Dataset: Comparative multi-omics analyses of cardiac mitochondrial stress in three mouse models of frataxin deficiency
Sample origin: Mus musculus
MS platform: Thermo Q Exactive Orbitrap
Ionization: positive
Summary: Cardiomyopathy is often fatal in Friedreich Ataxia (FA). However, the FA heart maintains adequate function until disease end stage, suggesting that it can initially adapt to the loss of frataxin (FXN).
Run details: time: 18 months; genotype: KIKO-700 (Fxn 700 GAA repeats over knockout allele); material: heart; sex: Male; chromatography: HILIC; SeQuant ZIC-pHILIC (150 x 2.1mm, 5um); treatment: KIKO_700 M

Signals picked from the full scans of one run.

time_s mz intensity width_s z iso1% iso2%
734 132.077 3.9e6 6 - - -
734 147.077 2.4e6 6 - - -
735 122.081 4.6e6 8 - - -
735 325.044 6.1e5 13 1 11 -
736 212.043 9.0e6 13 1 4 -
736 305.048 2.3e6 14 1 7 9
736 257.090 1.4e6 15 1 7 -
739 123.055 2.6e6 6 - - -
739 83.061 2.4e6 6 - - -
740 428.037 9.0e6 22 1 12 3
741 122.081 4.2e6 73 - - -
743 241.049 1.1e6 15 1 6 4
743 450.019 6.0e5 23 1 11 -
744 132.077 3.7e6 14 - - -
745 608.090 7.7e5 14 1 20 6
749 447.068 1.3e6 13 1 13 3
752 349.055 3.3e6 13 1 10 2
752 123.055 2.9e6 16 - - -
752 186.076 8.3e5 8 1 9 -
752 324.060 6.2e5 20 1 10 -
753 204.087 2.7e6 8 1 8 -
753 137.046 1.4e6 14 1 6 -
753 138.055 5.3e5 11 1 8 -
753 242.642 4.6e5 16 2 24 -
754 136.062 3.0e6 86 - - -
754 247.094 4.4e5 16 1 11 -
755 205.119 1.0e6 14 1 9 -
759 416.861 4.6e5 14 1 5 -
764 109.029 7.4e5 14 1 3 -
769 243.027 2.3e6 19 1 6 2
769 283.019 2.2e6 21 1 7 2
769 278.064 9.3e5 22 1 6 3
769 291.130 6.6e5 13 1 11 -
769 175.144 5.5e5 21 - - -
771 83.061 2.4e6 6 - - -
773 261.037 2.5e6 17 1 7 2
780 83.061 1.6e6 7 - - -
789 132.077 3.6e6 54 - - -
790 147.077 1.0e6 26 - - -
792 203.151 1.9e6 23 1 9 -
794 386.048 4.7e5 12 1 11 -
798 364.066 2.6e6 14 1 10 2
803 283.019 1.9e6 21 1 7 -
803 225.016 1.6e6 15 1 6 1
803 243.027 1.6e6 14 1 6 2
803 521.068 1.2e6 13 1 13 4
803 127.039 1.1e6 14 1 7 -
803 543.050 5.1e5 14 1 14 5
803 207.006 4.7e5 14 1 7 -
804 278.064 3.0e6 15 1 7 2
804 261.037 2.5e6 17 1 7 2
806 136.062 2.1e6 13 - - -
811 83.061 2.2e6 5 - - -
812 369.250 4.3e5 27 1 18 -
820 508.004 7.2e5 30 1 11 3
821 123.055 3.0e6 34 - - -
824 357.250 3.5e6 27 1 18 2
825 123.055 2.9e6 5 - - -
825 136.062 1.9e6 5 - - -
827 171.149 1.2e6 136 - - -
829 189.160 1.1e7 17 1 10 -
829 122.081 2.9e6 221 - - -
829 83.060 2.3e6 9 - - -
829 112.087 7.9e5 60 1 7 -
831 613.160 6.2e6 14 1 25 10
831 136.062 2.0e6 15 - - -
832 179.129 1.2e6 21 - - -
834 83.061 2.2e6 5 - - -
834 635.142 8.0e5 17 1 25 9
844 181.029 8.7e5 57 - - -
845 136.062 2.1e6 11 - - -
846 123.055 2.9e6 33 - - -
848 83.061 2.4e6 11 - - -
850 667.084 6.8e5 18 1 21 7
854 191.139 7.6e5 16 1 7 -
860 291.083 4.3e5 16 1 13 -
869 368.042 2.5e6 15 1 9 4
869 390.023 5.6e5 16 1 8 -
876 338.031 1.7e6 16 1 8 4
880 136.062 2.0e6 20 - - -
884 132.077 4.5e6 84 - - -
884 123.055 2.9e6 43 - - -
884 118.086 2.2e6 240 - - -
889 161.129 1.1e6 23 1 7 -
899 171.149 1.2e6 161 - - -
899 181.029 1.0e6 103 - - -
899 165.051 5.2e5 279 - - -
899 132.102 4.7e5 153 - - -
904 246.182 6.4e6 22 1 12 1
920 464.082 1.0e6 15 1 16 4
927 136.062 1.8e6 24 - - -
933 123.055 2.8e6 33 - - -
935 130.086 1.2e6 7 - - -
941 189.135 6.9e5 19 1 7 -
942 136.062 1.8e6 27 - - -
942 130.159 7.3e5 374 - - -
946 148.116 1.0e6 22 - - -
946 191.077 4.4e5 24 - - -
949 147.113 1.5e7 19 1 0 -
949 130.086 3.1e6 17 1 6 -
961 123.055 2.9e6 49 - - -
968 136.062 1.8e6 47 - - -
977 175.119 1.9e7 26 1 7 -
977 130.098 4.4e5 27 1 6 -
980 197.101 7.7e5 26 1 7 -
987 132.077 2.9e6 7 1 4 -
995 181.029 1.0e6 80 - - -
1007 136.062 1.6e6 10 - - -
1010 123.055 2.8e6 8 - - -
1018 136.062 1.7e6 16 - - -
1024 123.055 2.8e6 19 - - -
1032 132.102 4.5e5 34 - - -
1036 123.055 2.7e6 5 - - -
1040 171.149 1.2e6 49 - - -
1043 122.081 1.9e6 18 - - -
1043 136.062 1.6e6 18 - - -
1044 132.077 1.4e6 5 - - -
1045 114.091 9.1e5 359 - - -
1048 123.055 2.8e6 12 - - -
1048 163.133 5.9e5 46 1 9 -
